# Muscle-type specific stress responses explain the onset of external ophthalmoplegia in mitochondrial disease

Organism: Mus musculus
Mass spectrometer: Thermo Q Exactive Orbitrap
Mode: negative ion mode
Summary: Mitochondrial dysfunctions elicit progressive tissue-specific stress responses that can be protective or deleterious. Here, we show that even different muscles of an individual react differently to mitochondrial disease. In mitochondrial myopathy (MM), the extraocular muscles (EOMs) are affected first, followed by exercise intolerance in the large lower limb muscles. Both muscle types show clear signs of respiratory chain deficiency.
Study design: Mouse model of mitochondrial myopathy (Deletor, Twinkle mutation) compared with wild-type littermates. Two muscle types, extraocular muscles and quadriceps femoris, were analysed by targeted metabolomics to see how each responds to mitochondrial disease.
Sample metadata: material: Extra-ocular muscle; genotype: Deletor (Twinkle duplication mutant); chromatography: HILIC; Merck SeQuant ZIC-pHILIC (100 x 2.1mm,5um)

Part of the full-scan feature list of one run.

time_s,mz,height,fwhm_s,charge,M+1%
811,96.961,3.3e6,10,-,-
811,118.942,1.6e6,11,-,-
811,174.908,3.7e5,10,-,-
811,288.896,3.4e5,17,-,-
812,60.999,1.4e6,5,-,-
812,60.998,1.2e6,21,-,-
812,178.934,2.8e5,14,-,-
812,114.056,2.1e5,7,-,-
813,139.976,2.1e6,11,-,-
813,95.986,1.9e6,8,-,-
813,60.988,1.5e6,10,-,-
813,134.916,6.8e5,10,-,-
816,147.030,2.0e5,10,-,-
817,184.930,2.6e5,34,-,-
818,230.529,4.1e5,10,-,-
819,60.980,4.3e6,5,-,-
819,200.942,8.2e5,39,-,-
821,191.020,9.8e5,36,-,-
821,161.958,3.2e5,26,-,-
822,260.879,3.8e5,9,-,-
822,75.009,3.3e5,108,-,-
823,138.942,2.2e6,57,-,-
823,60.930,3.5e5,15,-,-
823,74.025,3.2e5,65,-,-
823,326.852,2.5e5,8,-,-
824,85.030,2.6e5,25,-,-
827,182.931,2.7e6,54,-,-
827,304.870,3.3e5,15,-,-
827,102.056,2.8e5,15,-,-
827,256.863,2.5e5,8,-,-
828,87.045,2.0e5,23,-,-
830,282.888,5.0e5,47,-,-
830,342.826,2.0e5,23,-,-
831,222.885,6.4e5,35,-,-
834,276.854,6.5e5,31,-,-
835,320.844,9.8e5,30,-,-
836,220.887,3.6e6,40,-,-
836,196.926,3.8e5,40,-,-
836,272.838,3.4e5,32,-,-
836,179.056,2.5e5,37,-,-
836,117.963,2.0e5,8,-,-
837,141.974,8.4e5,21,-,-
837,190.892,4.5e5,46,-,-
838,304.870,1.7e5,11,-,-
840,97.984,6.0e5,50,-,-
841,254.872,7.9e5,13,-,-
841,338.816,5.3e5,27,-,-
841,172.917,4.6e5,54,-,-
842,118.958,1.1e6,51,-,-
842,119.002,6.6e5,34,-,-
842,134.926,6.1e5,35,-,-
842,292.828,5.8e5,34,-,-
842,300.860,3.7e5,31,-,-
843,154.915,2.6e6,38,-,-
843,216.916,9.5e5,39,-,-
843,62.013,2.6e5,8,-,-
843,218.914,2.1e5,17,-,-
843,129.092,1.8e5,9,-,-
844,298.862,1.3e6,30,-,-
844,260.905,1.0e6,41,-,-
844,141.974,9.1e5,26,-,-
844,162.948,7.5e5,43,-,-
845,61.007,1.8e6,7,-,-
845,238.859,1.4e6,33,-,-
845,336.818,1.4e6,33,-,-
845,358.799,3.8e5,31,-,-
845,166.054,2.8e5,39,-,-
847,436.774,6.2e5,12,-,-
847,374.773,3.0e5,19,-,-
847,438.772,2.6e5,20,-,-
847,254.863,2.4e5,8,-,-
848,398.818,5.3e5,30,-,-
848,183.965,4.5e5,62,-,-
848,101.025,3.1e5,31,-,-
848,242.895,3.0e5,19,-,-
848,103.015,2.1e5,12,-,-
849,177.931,5.5e5,33,-,-
850,156.940,3.6e5,14,-,-
851,72.970,2.9e6,52,-,-
851,200.903,1.2e6,35,-,-
851,156.914,5.3e5,24,-,-
851,96.990,2.3e5,35,-,-
855,161.953,2.9e5,22,-,-
856,85.030,2.0e5,9,-,-
858,91.649,2.0e5,11,-,-
861,213.078,3.1e5,33,-,-
864,61.006,2.0e6,6,-,-
865,60.980,4.3e6,6,-,-
865,156.940,2.3e5,14,-,-
867,179.056,1.5e5,5,-,-
868,154.062,3.5e5,39,-,-
869,117.020,2.5e5,21,-,-
870,102.056,2.3e5,27,-,-
871,154.915,8.8e5,12,-,-
871,237.124,2.7e5,31,-,-
873,213.078,2.6e5,7,-,-
873,98.967,1.8e5,12,-,-
881,102.056,3.0e5,95,-,-
885,139.976,2.9e6,22,-,-
886,179.056,2.4e5,13,-,-
887,60.990,1.9e6,13,-,-
887,91.648,1.8e5,13,-,-
888,60.979,1.5e6,8,-,-
890,103.015,2.7e5,13,-,-
892,85.030,3.4e5,13,-,-
893,213.078,2.7e5,22,-,-
894,60.998,1.7e6,18,-,-
894,59.997,2.6e5,38,-,-
898,78.959,2.6e5,36,-,-
901,71.014,2.1e5,12,-,-
908,216.135,2.6e5,13,-,-
908,101.025,2.5e5,19,-,-
908,179.056,2.1e5,6,-,-
908,74.025,2.0e5,13,-,-
910,103.015,2.9e5,13,-,-
912,60.968,2.9e5,25,-,-
913,60.999,9.6e5,5,-,-
913,85.030,2.5e5,14,-,-
916,131.083,5.3e5,19,-,-
918,116.960,2.1e6,33,-,-
922,213.078,2.6e5,11,-,-
923,60.021,2.8e5,85,-,-
923,94.993,2.7e5,18,-,-
929,59.997,2.6e5,37,-,-
929,116.929,1.8e5,14,-,-
929,179.056,1.6e5,11,-,-
931,117.020,2.6e5,5,-,-
933,101.025,3.2e5,19,-,-
935,134.961,2.4e5,9,-,-
936,60.988,2.0e6,13,-,-
938,91.040,7.0e5,196,-,-
938,133.014,3.0e5,19,-,-
942,114.933,5.5e5,9,-,-
943,112.938,3.5e6,13,-,-
943,150.893,3.3e5,12,-,-
943,85.030,2.6e5,34,-,-
943,87.045,2.1e5,20,-,-
944,115.077,3.7e5,42,-,-
945,80.965,5.4e5,31,-,-
949,59.985,2.8e5,37,-,-
950,56.996,1.6e5,7,-,-
951,199.170,2.0e5,18,-,-
954,88.041,8.3e5,171,-,-
958,227.202,2.6e5,13,-,-
960,74.025,2.6e5,37,-,-
962,90.972,7.2e5,75,-,-
962,179.056,2.8e5,17,-,-
962,71.014,1.8e5,7,-,-
963,61.005,2.3e6,8,-,-
965,56.996,1.8e5,11,-,-
968,134.961,2.6e5,21,-,-
972,60.980,3.2e6,6,-,-
972,62.013,2.4e5,19,-,-
975,91.022,1.6e6,416,-,-
979,91.649,1.7e5,7,-,-
981,145.098,2.2e6,7,-,-
981,60.997,1.4e6,18,-,-
982,74.994,4.8e5,94,-,-
982,78.959,2.4e5,12,-,-
983,147.030,2.3e5,14,-,-
984,100.986,8.8e5,7,-,-
984,179.056,3.6e5,21,-,-
984,172.917,2.0e5,7,-,-
985,237.124,3.6e5,65,-,-
985,102.056,3.3e5,14,-,-
987,145.098,2.7e6,7,-,-
987,191.020,8.7e5,99,-,-
990,59.025,1.4e5,12,-,-
991,103.015,3.2e5,10,-,-
991,115.040,3.1e5,43,-,-
992,91.649,1.6e5,12,-,-
995,87.045,1.6e5,6,-,-
1002,227.202,2.1e5,5,-,-
1007,100.986,2.1e5,17,-,-
1009,101.025,2.3e5,30,-,-
1012,102.056,2.6e5,14,-,-
1014,60.010,4.4e5,8,-,-
1015,134.961,2.5e5,57,-,-
1015,86.025,2.1e5,9,-,-
1016,227.202,2.5e5,10,-,-
1019,78.959,2.6e5,17,-,-
1020,103.015,2.2e5,12,-,-
1027,173.104,5.2e6,19,1,7
1027,131.083,6.0e5,11,-,-
1027,114.056,2.4e5,11,-,-
1028,60.998,1.6e6,8,-,-
1028,227.202,3.0e5,19,-,-
1029,103.040,1.8e5,9,-,-
1032,60.988,1.5e6,11,-,-
1032,74.025,2.4e5,26,-,-
1034,117.020,1.8e5,11,-,-
1035,59.985,2.5e5,11,-,-
1041,152.927,2.3e5,15,-,-
1042,60.997,2.0e6,8,-,-
1044,78.959,1.7e5,14,-,-
1046,59.997,2.7e5,127,-,-
1046,179.056,2.1e5,12,-,-
1047,116.960,2.1e5,14,-,-
1048,237.124,3.8e5,18,-,-
1048,199.170,1.8e5,11,-,-
1052,86.025,2.1e5,14,-,-
1052,117.020,2.0e5,13,-,-
1053,101.025,2.1e5,17,-,-
1055,60.980,2.1e6,7,-,-
1055,100.986,2.7e5,40,-,-
1057,120.972,1.6e5,15,-,-
1058,61.005,2.9e6,5,-,-
1058,60.998,1.6e6,8,-,-
1058,115.040,3.4e5,17,-,-
1063,136.950,2.4e5,48,-,-
1064,78.959,2.1e5,7,-,-
1065,73.030,1.4e5,14,-,-
1070,152.927,2.3e5,17,-,-
1073,116.072,4.9e5,11,-,-
1074,171.139,2.5e5,13,-,-
1074,91.649,2.0e5,11,-,-
1076,59.985,2.5e5,17,-,-
1076,101.025,2.4e5,12,-,-
1077,100.986,3.4e5,12,-,-
1080,91.029,1.6e5,8,-,-
1082,227.202,2.7e5,24,-,-
1082,120.972,2.0e5,23,-,-
1084,90.972,1.1e6,170,-,-
1086,179.056,2.2e5,12,-,-
1089,75.009,3.2e5,31,-,-
1089,87.045,2.0e5,40,-,-
1089,78.959,1.6e5,15,-,-
1090,102.056,2.4e5,78,-,-
1091,60.988,1.7e6,11,-,-
1092,110.073,2.4e5,12,-,-
1095,116.960,2.8e5,14,-,-
1097,60.021,2.5e5,39,-,-
1097,199.170,2.1e5,14,-,-
1097,74.025,1.7e5,11,-,-
1099,59.985,3.1e5,25,-,-
1101,152.927,2.2e5,11,-,-
1102,59.997,2.4e5,58,-,-
1107,136.949,2.1e5,7,-,-
1107,101.025,2.1e5,18,-,-
1111,61.006,3.6e6,8,-,-
1113,102.056,3.0e5,7,-,-
1115,171.139,1.7e5,10,-,-
1116,213.078,3.0e5,69,-,-
1117,148.962,1.9e5,11,-,-
1117,156.943,1.5e5,12,-,-
1118,78.959,1.8e5,13,-,-
1120,60.979,1.4e6,6,-,-
1120,91.649,1.8e5,25,-,-
1121,60.981,4.8e6,7,-,-
1124,102.056,2.4e5,17,-,-
1128,74.025,2.2e5,12,-,-
1129,61.018,2.9e5,35,-,-
1129,284.267,2.7e5,18,-,-
1132,61.043,4.8e5,15,-,-
1134,60.942,5.6e5,32,-,-
1136,59.985,2.4e5,8,-,-
1140,60.981,3.5e6,5,-,-
1140,256.236,2.6e5,30,-,-
1142,114.056,2.4e5,12,-,-
1143,148.962,1.8e5,15,-,-
1146,179.056,2.0e5,14,-,-
1147,86.025,1.6e5,11,-,-
1152,156.943,2.7e5,7,-,-
1152,74.025,2.3e5,20,-,-
1152,116.960,2.2e5,16,-,-
1152,284.267,2.2e5,18,-,-
1153,129.092,1.7e5,10,-,-
1154,60.990,1.6e6,6,-,-
1154,87.045,2.2e5,23,-,-
1155,100.986,2.4e5,32,-,-
1155,172.970,1.8e5,13,-,-
1157,101.025,2.0e5,24,-,-
1158,227.202,3.1e5,41,-,-
1158,114.056,1.3e5,10,-,-
1161,102.056,2.9e5,50,-,-
1164,74.994,5.9e5,60,-,-
1169,101.025,2.6e5,15,-,-
1172,87.045,2.0e5,23,-,-
1173,148.962,1.8e5,24,-,-
1176,60.998,1.8e6,5,-,-
1176,60.989,1.4e6,18,-,-
1176,86.025,2.1e5,14,-,-
1176,114.056,1.6e5,10,-,-
1178,213.078,2.5e5,75,-,-
1179,75.009,3.5e5,196,-,-
1182,227.202,1.9e5,14,-,-
1183,152.927,2.4e5,50,-,-
1184,74.025,2.2e5,12,-,-
1188,59.014,1.6e6,242,-,-
1188,120.972,3.0e5,20,-,-
1189,90.972,1.3e6,64,-,-
1189,156.943,2.0e5,21,-,-
1191,61.005,4.7e6,8,-,-
1194,284.268,3.0e5,30,-,-
1197,117.020,3.0e5,13,-,-
1197,116.960,2.2e5,11,-,-
1198,148.962,2.5e5,26,-,-
1201,60.999,1.2e6,6,-,-
1201,91.649,1.6e5,29,-,-
1204,60.021,2.0e5,49,-,-
1207,60.988,1.5e6,11,-,-
1207,61.057,3.4e5,11,-,-
1207,256.236,3.2e5,25,-,-
1207,102.056,2.2e5,25,-,-
1210,87.045,2.1e5,29,-,-
1219,152.927,2.0e5,7,-,-
1219,91.649,1.5e5,15,-,-
1220,60.980,2.2e6,7,-,-
1220,86.025,2.1e5,8,-,-
1220,59.025,1.5e5,11,-,-
1221,60.988,1.7e6,6,-,-
1222,59.985,2.7e5,126,-,-
1222,148.962,2.3e5,12,-,-
1223,120.972,3.2e5,23,-,-
1227,103.015,1.7e5,11,-,-
1228,116.072,2.8e5,78,-,-
1229,60.988,1.2e6,8,-,-
1229,74.025,2.5e5,8,-,-
1230,60.998,1.5e6,10,-,-
1230,60.010,4.3e5,8,-,-
1232,60.981,4.1e6,6,-,-
1232,60.988,1.3e6,6,-,-
1233,134.961,3.0e5,77,-,-
1234,86.025,1.9e5,13,-,-
1236,94.993,8.3e5,111,-,-
1238,101.025,2.5e5,43,-,-
1239,60.998,1.7e6,6,-,-
1241,116.960,2.1e5,30,-,-
1241,129.092,2.1e5,13,-,-
1241,128.035,2.0e5,6,-,-
1242,73.030,2.1e5,24,-,-
1244,120.972,2.8e5,10,-,-
1245,168.961,2.4e5,19,-,-
1246,83.025,3.6e5,10,-,-
1250,90.972,1.3e6,79,-,-
1251,74.994,4.7e5,19,-,-
1254,60.021,2.1e5,19,-,-
1256,115.040,3.2e5,153,-,-
1256,227.202,2.3e5,25,-,-
1257,74.994,5.5e5,11,-,-
1257,284.267,3.0e5,12,-,-
1264,74.025,1.9e5,10,-,-
1265,59.997,1.6e5,12,-,-
1266,60.980,5.2e6,5,-,-
1266,148.962,2.8e5,43,-,-
1266,102.056,2.6e5,57,-,-
1267,172.917,1.7e5,12,-,-
1269,61.006,4.1e6,6,-,-
1271,60.999,7.8e5,11,-,-
1272,74.994,5.3e5,13,-,-
1272,156.943,2.0e5,11,-,-
1275,59.025,1.5e5,13,-,-
1276,88.041,6.1e5,87,-,-
1278,60.989,1.7e6,7,-,-
1278,61.006,1.6e6,6,-,-
1281,60.980,3.5e6,7,-,-
1281,100.986,1.9e5,12,-,-
1282,87.045,2.5e5,8,-,-
1283,91.040,6.6e5,227,-,-
1285,101.025,2.6e5,17,-,-
1287,60.943,5.8e5,6,-,-
1288,60.998,2.2e6,12,-,-
1288,205.160,3.1e5,14,-,-
1288,115.040,2.3e5,10,-,-
1290,91.649,1.9e5,12,-,-
1296,103.015,2.8e5,12,-,-
1297,101.025,2.7e5,10,-,-
1297,239.060,2.3e5,8,-,-
1301,91.022,2.6e6,79,-,-
1301,61.988,2.0e6,90,-,-
1303,74.991,3.7e5,17,-,-
1303,87.045,2.6e5,26,-,-
1304,116.072,2.8e5,52,-,-
1306,191.020,2.9e5,14,-,-
1308,227.202,3.5e5,56,-,-
1310,62.013,2.8e5,11,-,-
1313,94.993,3.6e5,19,-,-
1315,129.092,2.5e5,18,-,-
1318,80.965,5.4e5,42,-,-
1318,100.946,5.0e5,25,-,-
1318,213.078,3.4e5,47,-,-
1318,102.056,2.8e5,17,-,-
1319,61.044,3.8e5,18,-,-
1321,98.950,9.9e5,43,-,-
1323,60.022,2.2e5,10,-,-
1327,239.060,2.7e5,19,-,-
1329,60.990,2.8e6,10,-,-
1329,72.009,2.9e5,12,-,-
1330,60.981,4.7e6,6,-,-
1330,60.988,2.5e6,7,-,-
1335,129.092,2.7e5,6,-,-
1337,86.025,1.8e5,6,-,-
1338,137.941,2.9e5,39,-,-
1338,154.087,2.9e5,14,-,-
1341,227.202,3.9e5,31,-,-
1345,93.035,1.6e5,13,-,-
1348,102.056,2.3e5,11,-,-
1349,135.945,4.7e5,91,-,-
1349,129.092,2.1e5,11,-,-
1350,62.013,4.3e5,65,-,-
